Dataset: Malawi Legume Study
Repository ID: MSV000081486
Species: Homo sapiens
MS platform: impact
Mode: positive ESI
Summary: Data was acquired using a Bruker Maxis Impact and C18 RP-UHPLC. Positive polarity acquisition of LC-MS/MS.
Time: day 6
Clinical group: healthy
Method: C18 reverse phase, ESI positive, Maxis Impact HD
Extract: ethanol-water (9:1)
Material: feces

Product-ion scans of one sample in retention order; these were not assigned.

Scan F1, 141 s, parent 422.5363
m/z: 149.010 377.019 167.026 376.373 386.037 331.284 319.972 385.984 348.999 243.944 275.936 347.040 376.453 223.052 331.190 245.940 398.930 311.187 403.280 230.962 330.978 383.006
RA: 100 96 50 34 33 32 28 28 27 25 24 23 23 22 21 20 20 20 20 19 19 19

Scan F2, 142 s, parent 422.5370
m/z: 377.023 149.009 393.963 359.888 331.956 337.656 229.917 167.023 194.075 385.459 250.887 208.004 406.676 397.022 343.005 259.024 203.077 251.967 275.955 281.021 325.049 131.002
RA: 100 32 32 24 23 23 22 21 21 19 19 18 18 17 17 16 15 15 15 15 15 14

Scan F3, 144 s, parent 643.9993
m/z: 641.009 244.888 356.371 451.114 438.968 224.916 476.536 542.966 584.463 469.399 503.350 554.083 536.760 622.025 455.910 518.188 635.071 558.695 602.013 203.110 442.899 642.000
RA: 100 64 56 56 55 53 45 44 44 41 41 41 39 39 38 38 38 36 36 35 35 35

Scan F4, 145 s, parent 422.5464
m/z: 130.999 377.016 149.010 331.220 270.917 252.927 312.120 167.018 300.963 331.948 376.424 251.923 278.938 364.899 192.977 382.191 386.018 221.053 134.991 225.003 243.940 351.964
RA: 100 59 39 31 25 24 24 23 23 23 23 22 21 20 18 18 18 18 16 16 16 16

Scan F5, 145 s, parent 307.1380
m/z: 307.138 290.140 259.119 275.109 291.138 139.058 276.108 200.067 260.125 227.096 243.086 215.997 215.091 233.091 257.099 185.080 217.065 231.089 226.063 244.111 150.033 244.088
RA: 100 17 17 15 7 6 5 5 5 5 4 4 4 3 3 3 3 3 3 3 2 2

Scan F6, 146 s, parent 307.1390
m/z: 307.139 259.120 290.132 275.104 243.098 291.137 139.059 259.074 184.070 140.053 162.066 181.083 218.019 231.091 270.048 112.992 189.970 281.106 173.061 195.018 228.096 262.998
RA: 100 18 13 12 10 10 8 7 6 6 6 6 6 5 5 5 5 5 5 5 5 5

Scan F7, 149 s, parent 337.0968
m/z: 331.210 246.060 99.044 221.042 267.041 187.976 150.018 227.101 313.218 215.135 291.935 293.048 294.736 260.971 262.929 149.058 182.965 334.727 189.073 242.004 272.952 292.857
RA: 100 69 65 60 60 58 50 45 45 44 44 44 44 42 40 39 37 37 35 35 35 35

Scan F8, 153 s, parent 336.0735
m/z: 336.073 234.041 244.032 329.053 261.988 216.029 243.182 244.989 318.083 254.974 297.949 167.021 192.036 288.995 309.127 159.112 235.111 290.060 154.002 221.132 331.222 262.027
RA: 100 92 55 52 50 48 48 45 45 39 39 38 35 35 35 33 33 33 32 32 32 30

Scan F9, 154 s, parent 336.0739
m/z: 336.076 234.044 216.034 280.042 263.006 115.997 149.006 262.034 334.285 313.992 186.094 281.061 199.024 217.050 303.060 204.033 310.114 165.998 263.038 215.854 248.858 233.003
RA: 100 85 72 59 43 34 32 31 31 29 28 28 27 27 27 26 26 25 25 24 24 23

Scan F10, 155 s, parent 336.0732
m/z: 234.041 336.069 216.028 312.931 280.051 188.991 241.019 191.183 242.975 301.742 235.022 233.040 171.030 85.031 199.011 263.045 84.045 206.075 211.098 231.045 263.003 153.002
RA: 100 90 73 36 30 25 25 23 23 21 20 19 18 17 17 17 17 16 15 15 15 14

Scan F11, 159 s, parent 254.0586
m/z: 254.056 156.011 188.082 149.092 92.052 198.926 215.019 98.961 158.001 98.975 108.047 147.077 200.032 231.008 133.089 210.929 99.052 121.101 155.011 155.983 227.059 233.984
RA: 100 28 15 13 9 7 7 7 6 6 6 6 6 6 6 6 5 5 5 5 5 5

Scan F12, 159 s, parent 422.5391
m/z: 386.027 149.010 167.023 397.031 328.001 201.961 229.914 375.452 301.183 147.042 351.938 377.100 377.271 208.012 377.729 131.005 218.980 306.895 193.037 327.132 219.209 238.081
RA: 100 69 68 62 55 48 48 48 45 42 42 42 39 38 38 36 36 36 35 35 34 34

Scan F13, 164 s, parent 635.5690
m/z: 633.145 334.069 324.023 622.038 85.027 472.133 485.047 462.012 308.951 325.070 476.429 395.034 334.030 339.001 496.101 299.067 336.917 314.999 442.993 582.298 326.032 445.059
RA: 100 41 22 14 13 13 11 11 10 10 10 9 9 9 9 8 8 8 8 8 8 8

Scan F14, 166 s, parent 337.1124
m/z: 252.969 323.107 149.019 224.025 131.012 151.022 128.091 255.038 168.023 208.059 199.988 167.006 205.099 216.067 295.170 187.011 207.052 335.140 189.080 191.024 244.077 331.137
RA: 100 93 84 84 81 81 70 70 67 60 58 56 54 54 54 51 51 51 49 47 47 47

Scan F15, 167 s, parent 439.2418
m/z: 292.200 439.241 204.101 147.042 274.181 205.101 275.183 373.234 293.200 328.942 119.050 221.123 116.067 344.092 222.131 436.360 331.220 261.064 369.860 131.001 159.025 290.151
RA: 100 94 83 67 37 36 22 19 17 17 16 16 13 12 12 12 12 11 11 11 11 11

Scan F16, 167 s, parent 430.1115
m/z: 349.076 283.089 176.059 267.096 240.087 268.107 222.073 331.068 284.100 352.033 350.042 301.135 353.184 144.061 199.067 212.079 339.084 343.125 218.890 206.053 156.012 241.933
RA: 100 51 32 31 30 24 23 15 14 14 12 11 11 11 11 11 11 10 10 9 9 9

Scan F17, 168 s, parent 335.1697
m/z: 335.168 289.122 243.082 216.064 281.024 259.082 283.100 296.917 115.025 274.107 231.089 291.999 177.053 199.064 175.024 282.935 249.024 293.946 164.078 209.022 251.941 263.925
RA: 100 78 52 51 38 33 33 32 29 29 27 27 26 26 25 24 23 22 21 21 21 21

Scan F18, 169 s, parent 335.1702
m/z: 274.102 289.132 120.082 259.079 216.064 223.107 188.067 243.084 187.063 156.037 325.744 261.158 321.076 98.987 155.037 232.112 278.020 244.089 293.099 284.901 176.049 230.070
RA: 100 88 68 67 54 53 47 45 41 40 40 39 36 34 33 33 32 31 31 30 28 28

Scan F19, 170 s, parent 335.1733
m/z: 259.080 243.085 289.133 216.053 274.098 177.021 288.039 257.097 170.149 231.087 331.210 105.035 149.062 120.078 256.908 215.054 218.991 228.063 242.920 276.868 288.125 326.060
RA: 100 88 82 69 58 45 44 42 41 41 41 40 37 36 36 34 32 32 30 30 30 30

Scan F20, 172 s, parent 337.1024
m/z: 337.101 120.081 149.011 167.022 250.068 288.946 109.038 231.965 324.076 243.082 279.987 239.015 331.212 197.994 229.971 86.100 149.059 234.166 244.095 261.163 287.091 294.226
RA: 100 10 7 7 7 7 7 7 6 6 6 6 6 5 5 5 5 4 4 4 4 4

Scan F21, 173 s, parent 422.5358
m/z: 149.013 131.000 377.022 397.020 381.362 98.964 280.100 373.967 383.221 155.029 179.923 311.001 353.203 244.986 403.011 136.076 360.046 185.067 219.029 250.964 320.971 415.049
RA: 100 84 83 59 58 50 48 48 44 41 40 36 36 35 35 34 34 32 32 32 32 32

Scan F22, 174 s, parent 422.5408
m/z: 331.216 131.001 167.024 290.920 244.914 372.671 184.005 372.927 246.916 376.773 125.990 173.007 314.882 377.017 313.208 371.966 396.926 261.022 230.001 256.016 311.882 388.024
RA: 100 51 46 45 43 42 41 38 37 37 36 36 35 35 34 33 33 32 31 31 31 31

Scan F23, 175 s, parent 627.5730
m/z: 624.034 317.059 625.034 542.010 287.947 326.035 245.934 617.273 622.027 369.795 419.138 287.057 624.919 558.987 285.948 424.963 484.876 623.042 212.104 342.967 469.063 246.940
RA: 100 74 18 18 15 15 14 13 13 11 11 11 10 9 9 8 8 8 8 8 8 8

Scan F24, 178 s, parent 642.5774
m/z: 602.033 623.059 341.062 630.413 381.314 244.862 385.422 542.923 578.418 641.034 232.975 338.046 353.938 268.922 435.919 603.119 622.038 256.993 325.983 361.855 495.006 518.993
RA: 100 89 79 77 75 64 64 64 64 64 60 57 57 55 55 55 55 53 53 53 49 49

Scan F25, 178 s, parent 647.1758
m/z: 644.013 645.015 643.956 285.968 287.049 271.015 312.879 539.237 644.125 457.869 402.102 578.889 228.895 387.688 121.989 368.065 440.088 557.183 275.997 423.044 435.472 445.069
RA: 100 40 23 15 13 11 11 10 10 10 9 9 9 8 8 8 8 8 8 8 8 8

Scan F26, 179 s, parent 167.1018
m/z: 84.962 143.995 102.973 125.980 131.002 149.010 142.992 163.020 155.053 124.089 142.969 155.996 123.111 151.042 112.065
RA: 100 24 21 16 14 13 10 9 8 7 7 7 5 5 5

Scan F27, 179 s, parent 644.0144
m/z: 644.010 622.031 439.194 355.230 602.035 305.051 640.669 201.997 333.987 570.528 215.143 306.862 361.014 338.119 416.952 540.198 587.383 548.995 642.003 458.478 173.093 489.492
RA: 100 15 9 7 7 7 7 6 6 6 6 6 6 5 5 5 5 5 5 5 5 5

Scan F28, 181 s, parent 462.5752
m/z: 296.068 226.038 255.994 274.005 198.020 208.027 426.065 370.038 333.053 227.042 134.057 296.038 324.053 297.073 352.024 315.040 174.018 388.058 320.056 172.093 298.054 276.001
RA: 100 33 29 28 27 22 20 16 15 14 13 13 13 11 11 9 9 9 8 7 7 7

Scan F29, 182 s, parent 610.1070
m/z: 318.050 296.068 463.076 319.053 226.036 208.028 274.003 370.036 352.028 255.994 297.070 198.020 464.073 136.076 134.059 551.053 315.046 320.053 324.050 160.085
RA: 100 24 9 7 5 4 4 4 4 4 3 3 2 2 1 1 1 1 1 1

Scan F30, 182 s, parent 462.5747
m/z: 296.068 226.034 333.054 274.003 208.029 255.993 352.031 297.070 134.061 244.048 237.981 209.024 198.017 140.016 277.009 296.108 370.039 389.053 298.062 108.048 136.075 324.036
RA: 100 46 37 30 28 17 15 15 15 11 10 9 9 8 8 8 7 7 6 6 6 6
